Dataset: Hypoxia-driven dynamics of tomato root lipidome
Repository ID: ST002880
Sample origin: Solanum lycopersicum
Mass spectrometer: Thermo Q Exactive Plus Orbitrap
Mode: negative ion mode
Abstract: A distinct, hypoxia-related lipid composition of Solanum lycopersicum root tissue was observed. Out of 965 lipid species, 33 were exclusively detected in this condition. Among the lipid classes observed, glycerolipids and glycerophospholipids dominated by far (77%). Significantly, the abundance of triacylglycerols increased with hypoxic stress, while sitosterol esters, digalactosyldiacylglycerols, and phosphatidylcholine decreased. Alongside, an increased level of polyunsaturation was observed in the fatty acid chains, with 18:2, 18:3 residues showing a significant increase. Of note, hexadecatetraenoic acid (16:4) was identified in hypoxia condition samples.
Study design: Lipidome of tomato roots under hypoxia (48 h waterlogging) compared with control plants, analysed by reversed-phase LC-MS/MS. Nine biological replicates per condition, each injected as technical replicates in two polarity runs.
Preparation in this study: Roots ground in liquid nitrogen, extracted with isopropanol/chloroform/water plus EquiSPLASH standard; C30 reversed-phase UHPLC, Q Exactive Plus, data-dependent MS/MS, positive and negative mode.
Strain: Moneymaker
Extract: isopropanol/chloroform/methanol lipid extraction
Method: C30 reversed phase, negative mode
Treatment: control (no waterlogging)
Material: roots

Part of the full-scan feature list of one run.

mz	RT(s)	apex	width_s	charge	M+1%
159.893	659	1.1e5	57	-	-
158.968	659	9.9e4	37	-	-
206.883	659	8.5e4	42	-	-
158.909	659	8.1e4	57	-	-
343.852	659	7.7e4	45	-	-
112.998	659	7.6e4	24	-	-
174.084	659	5.4e4	8	-	-
274.896	659	5.2e4	29	-	-
314.861	659	5.1e4	45	-	-
131.914	660	2.0e5	55	1	17
134.921	660	1.7e5	57	-	-
752.523	660	1.5e5	13	1	43
115.878	660	1.1e5	29	-	-
134.926	660	7.1e4	55	-	-
144.865	660	6.8e4	35	-	-
116.931	660	6.3e4	18	-	-
144.929	660	6.2e4	39	-	-
214.909	660	4.9e4	50	-	-
160.973	662	4.2e5	56	-	-
112.988	662	1.5e5	84	-	-
115.924	662	1.1e5	54	-	-
957.579	662	9.5e4	16	-	-
260.899	662	6.4e4	32	-	-
717.471	664	2.1e5	14	1	37
160.978	664	1.7e5	56	-	-
128.927	664	1.3e5	54	-	-
793.512	664	1.1e5	14	-	-
119.923	664	8.1e4	32	-	-
338.858	664	5.8e4	50	-	-
146.938	664	5.6e4	34	-	-
696.461	665	1.2e5	13	1	40
115.959	665	1.2e5	19	-	-
158.982	665	9.5e4	13	-	-
115.916	665	8.8e4	10	-	-
198.864	665	7.2e4	32	-	-
144.959	665	6.2e4	56	-	-
226.978	667	3.6e5	32	-	-
130.928	667	2.9e5	45	-	-
118.926	667	2.7e5	56	-	-
744.527	667	2.7e5	14	1	47
